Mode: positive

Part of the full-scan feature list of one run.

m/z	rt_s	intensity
236.185	254	6.2e2
596.176	257	6.1e3
433.117	257	9.8e2
1242.262	257	2.4e2
649.092	257	2.0e2
617.156	258	1.9e2
480.226	259	1.4e3
741.214	261	1.2e2
779.196	262	1.2e2
758.213	263	4.1e3
482.248	263	5.5e2
565.163	263	4.5e2
482.243	264	6.1e2
787.223	265	7.3e3
626.188	265	5.9e3
463.130	265	4.5e2
647.169	265	1.6e2
1303.283	265	1.3e2
678.098	266	2.3e2
480.228	266	1.1e3
653.146	271	2.5e2
683.156	271	1.8e3
682.147	271	1.6e2
579.179	271	1.3e2
715.145	272	1.7e2
433.116	273	1.2e3
347.175	278	2.7e2
339.077	278	5.9e2
311.131	279	3.5e2
341.144	279	2.8e2
503.198	279	1.2e3
538.236	279	3.0e2
323.134	279	2.4e2
757.212	280	8.3e2
593.156	280	1.4e2
147.048	281	3.6e2
787.228	281	2.4e2
463.127	283	1.1e3
449.115	284	6.5e2
339.082	285	2.6e2
655.192	285	1.2e2
321.068	286	3.1e2
487.226	287	1.3e2
147.050	290	1.6e2
801.224	290	1.3e4
802.242	290	4.2e3
742.217	291	3.5e3
331.083	292	1.2e3
493.138	292	1.2e3
772.227	292	7.5e3
1541.405	292	1.4e2
793.212	293	1.8e2
824.150	293	1.5e2
655.197	294	6.3e2
567.187	297	1.3e2
671.198	299	3.9e2
347.083	299	3.2e2
569.328	300	2.9e2
594.274	300	1.3e2
639.202	302	2.3e3
609.192	303	1.9e2
509.138	305	1.7e2
577.164	305	5.8e2
625.191	306	6.3e2
741.216	307	1.5e3
743.224	307	1.7e2
317.038	308	1.5e2
801.247	309	2.8e2
771.230	310	1.3e3
353.093	314	5.6e2
859.211	315	7.3e2
494.138	317	2.3e3
493.116	318	6.1e3
985.286	318	2.3e3
214.186	318	2.7e2
492.137	318	1.8e2
331.091	318	1.7e2
495.149	318	5.2e2
829.200	319	1.6e2
463.133	319	5.0e2
659.206	328	1.8e2
493.140	330	9.2e2
831.248	330	6.1e2
331.086	330	1.3e2
745.219	331	1.3e2
689.220	332	1.2e3
659.206	338	3.3e2
660.222	338	1.3e2
719.233	339	2.0e2
801.239	340	5.6e2
689.219	342	1.3e3
771.231	345	1.3e2
411.047	348	2.4e2
579.142	348	1.9e2
211.140	359	1.7e2
699.204	363	1.9e2
659.204	365	1.2e2
689.218	367	1.7e2
158.968	411	1.6e2
497.153	421	1.3e2
332.092	423	2.2e2
331.084	425	1.0e3
527.164	427	4.7e2
383.161	429	1.6e2
364.141	429	2.7e2
352.226	429	2.3e2
383.154	429	1.5e2
275.203	430	1.0e3
710.383	430	6.8e2
195.141	430	2.9e2
276.213	430	2.5e2
351.218	430	9.8e2
293.217	430	6.6e2
713.386	430	2.3e2
294.224	430	1.6e2
679.457	430	1.3e2
266.068	431	1.2e2
497.151	433	1.3e2
527.163	438	3.2e2
296.239	454	1.6e2
354.243	454	2.2e2
149.137	454	1.5e2
307.095	455	1.6e2
683.487	455	1.6e2
266.069	455	1.5e2
353.233	455	9.5e2
295.231	455	6.5e2
717.422	455	2.7e2
714.414	456	7.5e2
295.233	456	6.8e2
195.143	456	4.4e2
366.159	456	1.4e2
277.222	456	4.4e2
213.154	456	1.4e2
385.174	457	1.4e2
598.324	459	4.0e2
485.251	461	1.2e2
482.239	461	5.3e2
238.071	461	1.9e2
197.160	461	1.8e2
271.091	461	1.4e2
179.146	462	6.1e2
161.136	462	4.9e2
279.098	463	2.0e2
269.089	463	1.7e2
549.317	475	4.1e2
567.324	475	1.9e2
638.245	475	1.4e2
301.259	475	1.2e2
638.255	476	1.3e2
607.321	476	1.2e2
158.968	483	1.7e2
111.021	502	1.3e2
158.967	511	1.6e2
158.968	518	1.8e2
111.020	522	1.6e2
158.966	532	1.6e2
158.968	536	1.6e2
387.185	543	9.2e2
409.168	544	2.8e2
404.212	544	1.5e2
388.193	545	2.6e2
418.230	545	2.5e2
432.241	545	1.5e2
432.247	548	1.4e2
418.232	551	2.7e2
158.966	579	1.5e2
158.969	586	1.5e2
158.967	596	1.3e2
415.218	599	1.3e2
111.020	608	1.9e2
367.149	613	1.3e2
695.414	613	1.2e2
497.318	613	2.1e2
353.275	614	4.7e2
659.370	615	1.8e2
694.417	615	3.2e2
158.966	618	1.3e2
476.282	621	2.4e2
518.331	623	7.6e2
497.312	627	1.9e2
367.154	627	1.3e2
353.273	628	6.8e2
699.368	628	9.1e2
694.413	628	4.7e2
730.297	628	2.8e2
731.294	628	1.5e2
335.262	628	1.4e2
520.278	630	1.3e2
476.281	634	3.8e2
518.328	637	1.0e3
520.292	638	1.3e2
700.365	641	1.3e2
476.278	649	1.6e2
518.334	651	3.6e2
277.222	655	3.7e2
333.246	673	4.1e2
333.249	674	3.9e2
478.296	682	1.2e3
522.314	684	4.1e2
